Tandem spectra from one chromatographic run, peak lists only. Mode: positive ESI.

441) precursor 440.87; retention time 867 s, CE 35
{"mz_array": [433.96,432.62,424.96,423.90,422.87,400.72,347.93,346.99,327.82,159.02], "intensity_array": [11,15,42,100,67,11,21,15,18,52]}

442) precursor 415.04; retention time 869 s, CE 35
{"mz_array": [399.07,397.91,396.96,344.76,326.96,321.00,301.04], "intensity_array": [4,3,10,12,100,3,5]}

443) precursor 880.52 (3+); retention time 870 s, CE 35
{"mz_array": [865.21,864.36,863.59,862.63,861.24,860.32,859.35,856.97,855.04,853.21], "intensity_array": [25,100,72,72,73,57,27,28,28,27]}

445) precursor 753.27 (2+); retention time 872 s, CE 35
{"mz_array": [743.74,742.28,741.24,740.58,739.53,738.04,736.59,734.72,718.62,638.87], "intensity_array": [19,20,35,85,100,43,31,54,19,40]}

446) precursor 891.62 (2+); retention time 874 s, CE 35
{"mz_array": [875.46,874.38,873.22,872.34,871.71,869.86,868.58,867.72,866.96,865.55], "intensity_array": [61,100,20,26,23,30,40,17,29,23]}

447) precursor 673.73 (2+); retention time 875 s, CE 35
{"mz_array": [664.53,663.35,661.99,660.56,659.77,658.92,656.82,655.93,580.24,559.93], "intensity_array": [24,43,100,35,34,19,24,39,19,30]}

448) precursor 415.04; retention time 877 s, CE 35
{"mz_array": [399.06,397.83,396.81,344.76,326.92,321.00,300.95], "intensity_array": [3,2,13,9,100,4,5]}

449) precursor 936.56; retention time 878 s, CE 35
{"mz_array": [923.81,921.21,919.82,918.55,917.74,916.17,904.00,888.93,821.88,800.47], "intensity_array": [16,18,80,25,26,22,100,41,13,13]}

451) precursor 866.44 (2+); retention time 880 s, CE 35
{"mz_array": [852.27,851.50,850.53,849.51,848.47,847.55,846.62,845.72,844.74,843.48], "intensity_array": [65,91,100,59,68,39,68,58,35,56]}

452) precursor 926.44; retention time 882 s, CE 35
{"mz_array": [910.08,909.43,908.26,907.18,906.10,905.06,904.00,902.49,901.75,899.82], "intensity_array": [46,54,47,100,41,67,93,32,44,35]}

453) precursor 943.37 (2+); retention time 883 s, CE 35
{"mz_array": [925.33,924.54,921.33,914.16,911.09,895.61,893.64,871.35,828.86,806.57], "intensity_array": [84,64,22,100,77,73,68,63,37,28]}

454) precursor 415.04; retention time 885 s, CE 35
{"mz_array": [399.06,397.96,396.81,344.60,326.96,321.03,301.02], "intensity_array": [5,2,7,9,100,3,5]}

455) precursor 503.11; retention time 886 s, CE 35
{"mz_array": [493.48,490.82,486.10,485.41,484.70,415.07,409.12,388.92,341.15,281.14], "intensity_array": [9,10,7,8,24,27,13,5,15,100]}

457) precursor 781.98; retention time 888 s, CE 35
{"mz_array": [770.06,768.62,767.88,766.89,766.05,764.53,763.65,756.85,667.84,645.84], "intensity_array": [100,32,38,84,57,17,40,25,34,16]}

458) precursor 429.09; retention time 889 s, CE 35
{"mz_array": [410.84,358.45,340.99,334.87,318.96], "intensity_array": [6,11,100,4,4]}

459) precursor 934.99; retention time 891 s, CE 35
{"mz_array": [917.49,916.40,915.44,914.47,913.49,912.14,910.64,909.61,908.71,907.85], "intensity_array": [70,46,39,65,48,100,30,41,17,25]}

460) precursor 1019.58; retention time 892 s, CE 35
{"mz_array": [1006.29,1003.91,1001.53,996.69,995.03,994.04,991.57,987.39,978.66,904.75], "intensity_array": [22,12,20,56,57,100,12,71,59,16]}

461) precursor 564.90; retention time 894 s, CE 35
{"mz_array": [555.62,554.67,553.79,552.23,550.28,547.90,546.84,545.74,470.89,451.00], "intensity_array": [78,46,92,90,63,55,100,52,72,68]}

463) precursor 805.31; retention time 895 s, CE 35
{"mz_array": [792.58,791.68,790.97,790.14,789.02,787.88,786.77,785.46,784.42,781.66], "intensity_array": [14,19,100,52,38,35,23,11,14,8]}

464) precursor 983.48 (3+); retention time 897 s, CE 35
{"mz_array": [965.48,964.49,963.00,958.19,956.47,955.36,941.15,888.77,868.74,846.82], "intensity_array": [17,88,100,73,69,94,27,10,22,13]}

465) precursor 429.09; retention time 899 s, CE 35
{"mz_array": [410.85,358.82,358.10,341.04,334.84,318.95], "intensity_array": [6,7,5,100,4,4]}

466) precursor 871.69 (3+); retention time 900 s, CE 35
{"mz_array": [855.92,855.04,854.18,853.36,852.34,851.29,850.22,849.52,848.46,847.53], "intensity_array": [87,100,50,90,76,60,38,58,39,38]}

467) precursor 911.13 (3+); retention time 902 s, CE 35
{"mz_array": [894.71,893.71,892.76,891.83,890.95,890.25,888.89,887.86,886.93,885.03], "intensity_array": [97,43,100,26,47,50,49,33,29,25]}

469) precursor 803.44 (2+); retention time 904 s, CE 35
{"mz_array": [791.14,790.12,789.37,788.66,787.85,787.01,785.82,784.52,783.56,782.48], "intensity_array": [15,44,62,100,45,42,45,28,32,21]}

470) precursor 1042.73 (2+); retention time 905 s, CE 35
{"mz_array": [1025.69,1024.45,1020.54,1011.61,968.71,928.72,906.72,889.25,748.98,707.22], "intensity_array": [8,11,65,100,8,5,3,7,5,3]}

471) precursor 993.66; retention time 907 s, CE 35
{"mz_array": [978.70,976.40,972.12,969.99,968.56,967.44,948.71,931.42,919.54,858.09], "intensity_array": [17,39,47,100,14,33,26,27,39,3]}

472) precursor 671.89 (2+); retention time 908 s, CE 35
{"mz_array": [663.00,661.89,660.76,659.48,658.56,657.34,656.36,653.42,635.25,557.83], "intensity_array": [44,16,100,57,17,20,32,56,20,17]}

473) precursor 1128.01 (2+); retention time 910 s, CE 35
{"mz_array": [1110.73,1108.38,1107.72,1104.92,1103.98,1085.69,1080.99,1054.90,900.53], "intensity_array": [3,42,62,100,59,4,3,4,3]}

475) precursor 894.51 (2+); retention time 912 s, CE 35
{"mz_array": [878.44,877.71,876.69,875.91,875.11,874.32,873.66,871.59,870.38,869.42], "intensity_array": [58,94,100,46,56,25,46,49,25,28]}

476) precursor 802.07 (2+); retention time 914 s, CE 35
{"mz_array": [805.57,788.29,787.33,786.32,785.14,784.13,782.93,781.60,780.42,779.38], "intensity_array": [9,11,88,100,47,38,63,18,9,39]}

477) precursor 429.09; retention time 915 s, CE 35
{"mz_array": [410.80,358.44,341.02,334.99,318.83], "intensity_array": [5,12,100,4,4]}

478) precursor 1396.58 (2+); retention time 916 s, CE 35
{"mz_array": [1752.49,1379.71,1376.80,1374.47,1373.04,1371.95,1369.03,1366.06], "intensity_array": [2,3,16,5,100,98,24,23]}

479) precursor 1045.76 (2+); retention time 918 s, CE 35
{"mz_array": [1028.50,1027.75,1027.12,1026.49,1024.98,1023.09,1021.76,1018.03,931.58], "intensity_array": [4,16,31,19,18,75,48,100,4]}

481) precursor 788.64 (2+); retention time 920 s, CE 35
{"mz_array": [775.94,774.97,774.13,773.45,772.16,770.16,769.04,767.98,767.17,763.42], "intensity_array": [35,36,67,100,63,37,32,37,35,28]}

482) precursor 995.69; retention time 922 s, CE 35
{"mz_array": [978.60,977.60,976.36,975.33,972.81,929.45,912.54,903.10,880.70,577.55], "intensity_array": [100,47,11,49,83,2,2,2,6,3]}

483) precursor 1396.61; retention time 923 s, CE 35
{"mz_array": [1373.97,1372.48,1371.78], "intensity_array": [60,41,100]}

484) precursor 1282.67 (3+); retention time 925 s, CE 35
{"mz_array": [1857.12,1262.17,1261.25], "intensity_array": [6,46,100]}

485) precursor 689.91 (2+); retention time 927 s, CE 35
{"mz_array": [680.75,679.08,678.04,677.21,674.39,672.40,671.35,659.15,653.42,593.90], "intensity_array": [29,23,29,100,38,16,15,8,12,10]}

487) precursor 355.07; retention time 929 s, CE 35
{"mz_array": [339.04,284.84,267.01], "intensity_array": [4,15,100]}

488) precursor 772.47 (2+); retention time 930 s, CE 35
{"mz_array": [777.79,760.60,759.64,758.69,757.41,756.44,754.92,751.91,746.15,741.36], "intensity_array": [20,22,100,48,30,18,23,30,11,11]}

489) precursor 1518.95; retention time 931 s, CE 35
{"mz_array": [1419.26,1383.58], "intensity_array": [100,92]}

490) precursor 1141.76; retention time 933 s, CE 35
{"mz_array": [1127.20,1125.59,1123.44,1119.96,1117.08,1116.24,1098.07,1095.30,1048.41], "intensity_array": [20,3,80,5,36,100,3,38,2]}

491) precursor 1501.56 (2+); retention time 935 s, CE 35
{"mz_array": [1482.42,1438.24,1369.10,1208.46,1169.84,1090.24], "intensity_array": [13,100,26,32,15,45]}

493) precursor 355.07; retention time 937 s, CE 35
{"mz_array": [339.13,285.09,284.47,266.95], "intensity_array": [4,13,3,100]}

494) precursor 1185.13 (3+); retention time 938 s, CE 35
{"mz_array": [1181.15,1164.51,1162.58,1161.54,1159.97,1157.83,1156.62,1155.47,1154.67,776.17], "intensity_array": [15,15,6,28,45,100,30,7,20,6]}

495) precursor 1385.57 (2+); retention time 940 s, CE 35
{"mz_array": [1370.67,1361.74,1361.03,1359.63,1358.85,1358.01,1355.70,1350.48,1303.74,1264.90], "intensity_array": [7,89,50,5,100,39,88,33,74,49]}

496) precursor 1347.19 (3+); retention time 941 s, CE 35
{"mz_array": [1325.28,1324.31,1323.30,1322.50,1321.06,1320.10,1318.93,1316.47,1312.30], "intensity_array": [24,64,100,36,48,25,23,42,16]}

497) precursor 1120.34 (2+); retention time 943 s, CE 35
{"mz_array": [1142.59,1104.03,1101.16,1099.87,1098.19,1096.25,1095.20,1091.53,566.52], "intensity_array": [21,7,100,95,28,17,22,18,2]}

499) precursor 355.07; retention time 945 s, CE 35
{"mz_array": [338.91,284.88,266.97], "intensity_array": [4,14,100]}

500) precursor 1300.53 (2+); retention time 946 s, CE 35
{"mz_array": [1278.61,1277.70,1276.93,1276.31,1274.80,1273.87,1272.27,1270.99,1268.69,1232.49], "intensity_array": [33,60,39,98,91,97,17,100,29,17]}

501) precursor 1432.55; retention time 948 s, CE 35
{"mz_array": [1410.07,1409.07,1406.78,1406.08,1404.95,1404.01,1402.36,1400.33,1317.29], "intensity_array": [33,100,56,52,39,13,29,22,9]}

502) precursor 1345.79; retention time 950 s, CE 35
{"mz_array": [1322.49,1321.08,1319.98,1318.82,1317.63,1315.80,1311.12], "intensity_array": [81,21,14,24,100,30,2]}

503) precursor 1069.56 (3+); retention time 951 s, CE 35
{"mz_array": [1051.58,1050.87,1042.15,1038.42,1036.15,960.46], "intensity_array": [13,100,10,6,15,10]}

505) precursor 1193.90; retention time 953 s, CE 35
{"mz_array": [1174.09,1172.78,1171.17,1170.29,1169.31,1168.30,1165.82,1157.76,1121.47,832.01], "intensity_array": [86,100,16,45,26,16,20,14,12,25]}

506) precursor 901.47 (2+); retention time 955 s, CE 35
{"mz_array": [886.08,885.37,884.36,882.90,881.87,880.97,880.08,879.05,878.10,877.28], "intensity_array": [26,68,100,45,54,28,47,52,17,44]}

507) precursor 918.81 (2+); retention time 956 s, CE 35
{"mz_array": [904.04,902.38,901.74,900.92,899.48,898.46,896.41,895.33,893.38,892.42], "intensity_array": [26,66,24,25,34,51,100,25,26,27]}

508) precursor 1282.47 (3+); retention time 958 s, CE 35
{"mz_array": [1261.31,1260.34,1259.23,1258.23,1256.33,1231.07,1223.75,1212.96], "intensity_array": [100,83,17,11,32,20,12,6]}

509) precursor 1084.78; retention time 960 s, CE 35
{"mz_array": [1067.74,1066.55,1064.83,1063.55,1061.57,1041.63,1030.06,1018.67,1011.71,1003.12], "intensity_array": [100,50,66,72,46,15,18,11,14,20]}

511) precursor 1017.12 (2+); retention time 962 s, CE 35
{"mz_array": [1374.46,1154.07,999.21,991.02,990.21,980.92,954.88,947.13,926.68,871.27], "intensity_array": [7,4,97,61,14,4,4,100,4,4]}

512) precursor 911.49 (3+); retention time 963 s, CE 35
{"mz_array": [895.30,894.00,892.88,891.71,890.89,889.96,889.07,888.11,884.18,880.92], "intensity_array": [100,13,42,32,11,20,23,14,16,14]}

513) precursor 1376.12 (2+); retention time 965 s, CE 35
{"mz_array": [1353.53,1352.56,1351.09,1348.91,1347.85,1345.64,1339.68], "intensity_array": [47,100,76,98,18,51,19]}

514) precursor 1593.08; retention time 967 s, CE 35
{"mz_array": [1484.53], "intensity_array": [100]}

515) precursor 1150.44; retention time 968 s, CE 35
{"mz_array": [1132.85,1131.95,1131.16,1129.69,1128.76,1127.95,1126.71,1123.17,1121.77,1098.85], "intensity_array": [15,32,83,79,100,18,29,19,17,25]}

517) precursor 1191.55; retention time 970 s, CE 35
{"mz_array": [1178.53,1175.88,1173.92,1173.06,1170.08,1168.43,1165.83,1165.11,962.12,862.23], "intensity_array": [81,9,56,100,93,57,48,51,14,13]}

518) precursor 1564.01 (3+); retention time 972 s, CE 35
{"mz_array": [1311.48,645.13], "intensity_array": [100,25]}

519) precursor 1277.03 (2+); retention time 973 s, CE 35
{"mz_array": [1265.51,1259.09,1257.97,1256.78,1255.53,1254.18,1253.03,1250.70,1249.21,1246.68], "intensity_array": [100,4,11,64,91,81,22,31,23,26]}

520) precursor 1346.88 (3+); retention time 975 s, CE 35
{"mz_array": [1325.60,1323.41,1320.50,1319.65,1316.90,1308.06], "intensity_array": [7,21,100,9,19,19]}

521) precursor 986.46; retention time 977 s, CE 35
{"mz_array": [970.80,970.04,968.71,966.13,965.48,959.51,952.02], "intensity_array": [14,100,13,44,3,2,2]}

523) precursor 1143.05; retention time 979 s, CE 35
{"mz_array": [1125.83,1124.15,1123.04,1121.43,1119.94,1116.79,1116.19,1114.30,1109.12,1085.60], "intensity_array": [7,73,100,36,70,27,56,27,29,11]}

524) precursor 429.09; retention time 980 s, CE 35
{"mz_array": [419.87,358.74,358.01,357.33,340.96,318.99], "intensity_array": [2,9,2,2,100,5]}

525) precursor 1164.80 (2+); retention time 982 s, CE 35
{"mz_array": [1145.41,1144.30,1140.46,1137.54], "intensity_array": [23,100,26,35]}

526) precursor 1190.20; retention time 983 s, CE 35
{"mz_array": [1169.81,1169.19,1167.69,1165.57,1163.52,1154.95,1134.90,1129.77,812.15,800.43], "intensity_array": [58,100,25,50,59,4,4,5,8,4]}

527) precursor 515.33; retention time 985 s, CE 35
{"mz_array": [498.44,497.40,481.41,480.28,341.30,274.32,257.13,242.01,224.93,175.07], "intensity_array": [100,40,57,50,20,17,72,48,20,55]}

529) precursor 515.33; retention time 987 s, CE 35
{"mz_array": [505.52,498.43,497.52,481.32,480.34,341.23,274.32,257.29,242.12,175.06], "intensity_array": [25,100,39,55,45,23,24,52,41,43]}

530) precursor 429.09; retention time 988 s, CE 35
{"mz_array": [411.25,358.75,357.73,341.03,318.85], "intensity_array": [2,7,3,100,4]}

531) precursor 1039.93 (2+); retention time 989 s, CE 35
{"mz_array": [1114.95,1022.68,1021.12,1017.81,1014.31,1013.54,1012.20,1000.94,975.78,830.73], "intensity_array": [12,24,100,64,65,27,44,47,54,8]}

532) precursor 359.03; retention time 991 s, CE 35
{"mz_array": [349.64,342.28,340.97,327.07,287.99,271.01,270.02,269.10,268.03,175.11], "intensity_array": [11,11,100,10,8,17,35,24,12,9]}

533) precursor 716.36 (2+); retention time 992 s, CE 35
{"mz_array": [840.12,766.52,748.51,746.35,725.20,705.10,703.30,700.86,698.23,697.12], "intensity_array": [34,27,29,28,64,65,100,49,66,95]}

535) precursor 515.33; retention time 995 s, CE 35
{"mz_array": [498.42,497.38,481.39,480.41,341.26,274.17,257.14,242.18,225.15,175.06], "intensity_array": [100,34,62,39,21,15,60,35,14,40]}

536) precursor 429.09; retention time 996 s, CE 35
{"mz_array": [419.98,411.13,410.29,358.51,357.11,341.02,319.03], "intensity_array": [3,3,2,10,2,100,4]}

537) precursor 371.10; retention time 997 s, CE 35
{"mz_array": [361.76,355.02,353.04,299.18,283.11,282.21,259.00,255.18,129.01], "intensity_array": [4,100,11,3,2,2,2,3,2]}

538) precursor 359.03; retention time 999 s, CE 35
{"mz_array": [342.09,341.14,340.37,326.97,287.79,270.99,270.06,269.16,268.17,175.27], "intensity_array": [9,100,19,16,7,15,31,23,18,10]}

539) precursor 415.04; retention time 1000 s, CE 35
{"mz_array": [406.44,405.30,399.11,398.35,397.20,396.33,344.65,326.99], "intensity_array": [2,3,3,3,8,4,11,100]}

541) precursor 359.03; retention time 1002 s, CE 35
{"mz_array": [350.16,343.14,342.20,341.09,340.38,327.05,271.00,269.97,268.93,268.04], "intensity_array": [10,7,10,100,22,13,15,35,26,9]}

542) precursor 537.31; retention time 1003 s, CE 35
{"mz_array": [528.74,527.77,520.29,519.34,493.32,478.28,477.42,476.80,381.32,282.17], "intensity_array": [2,3,6,100,2,3,34,9,21,2]}

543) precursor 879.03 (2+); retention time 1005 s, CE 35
{"mz_array": [865.40,863.98,861.26,859.66,858.97,857.10,854.70,852.14,849.62,847.45], "intensity_array": [67,51,100,62,50,41,28,29,55,28]}

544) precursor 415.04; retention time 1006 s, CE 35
{"mz_array": [406.57,405.49,399.19,397.15,396.26,344.64,326.91], "intensity_array": [4,5,5,7,6,10,100]}

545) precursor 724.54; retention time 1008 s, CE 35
{"mz_array": [715.27,713.56,712.38,710.34,707.31,706.48,705.72,704.56,700.82,679.43], "intensity_array": [14,8,39,100,10,23,9,8,19,8]}

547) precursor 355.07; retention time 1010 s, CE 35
{"mz_array": [339.03,284.86,267.02], "intensity_array": [4,14,100]}

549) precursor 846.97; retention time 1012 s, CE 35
{"mz_array": [833.18,831.56,830.51,829.61,828.69,828.05,825.63,824.90,805.48,632.53], "intensity_array": [25,100,50,57,35,64,28,64,41,14]}

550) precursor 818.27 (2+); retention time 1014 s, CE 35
{"mz_array": [803.59,802.57,801.66,800.88,799.84,798.72,795.88,795.12,790.72,704.38], "intensity_array": [100,74,33,42,39,78,26,28,19,14]}

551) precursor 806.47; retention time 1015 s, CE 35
{"mz_array": [794.50,793.67,791.65,790.79,788.42,787.19,785.08,784.26,783.13,691.81], "intensity_array": [13,39,30,100,77,28,7,18,7,9]}

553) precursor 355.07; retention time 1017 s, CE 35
{"mz_array": [339.18,337.06,284.88,267.00], "intensity_array": [4,2,14,100]}

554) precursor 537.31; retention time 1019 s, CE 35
{"mz_array": [527.51,520.27,519.32,477.27,381.29], "intensity_array": [3,5,100,49,24]}

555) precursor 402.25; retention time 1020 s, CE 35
{"mz_array": [392.95,387.07,386.11,385.29,384.24,368.27,367.19,366.31,210.04,175.13], "intensity_array": [27,11,12,30,100,5,21,5,4,24]}

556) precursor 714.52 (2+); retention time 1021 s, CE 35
{"mz_array": [702.79,702.03,697.24,696.22,694.89,692.68,690.67,684.35,599.78,586.38], "intensity_array": [100,38,36,92,40,38,23,22,25,22]}

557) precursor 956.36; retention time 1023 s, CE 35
{"mz_array": [939.92,938.46,937.66,933.25,926.92,892.35,874.48,841.89,827.34,793.35], "intensity_array": [73,62,100,32,41,35,30,30,44,25]}

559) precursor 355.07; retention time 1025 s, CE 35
{"mz_array": [339.18,337.03,285.01,284.39,266.99], "intensity_array": [3,2,13,2,100]}

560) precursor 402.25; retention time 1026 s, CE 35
{"mz_array": [393.42,392.72,386.88,386.00,385.19,384.25,383.59,367.31,366.37,175.06], "intensity_array": [8,12,12,10,35,100,15,22,8,26]}

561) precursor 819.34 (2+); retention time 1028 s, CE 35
{"mz_array": [805.34,803.50,801.82,800.89,799.93,795.15,792.69,782.87,705.37,690.46], "intensity_array": [31,72,87,33,100,21,17,17,51,20]}

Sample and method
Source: Homo sapiens
Acquired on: Thermo LTQ XL
Study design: In-gel proteomic characterization of pooled exercise-induced sweat to deepen coverage of the sweat protein content. Pooled sweat was separated on two SDS-PAGE gels with different loading (peptide-based vs protein-based), and gel slices were analysed.
Treatment: exercise on treadmill
Method: gel loaded with 2ug_Protein
Material: sweat
Fraction: gel slice A
Title: The in-gel proteomic characterization of exercise-induced sweat - (part III)
Accession: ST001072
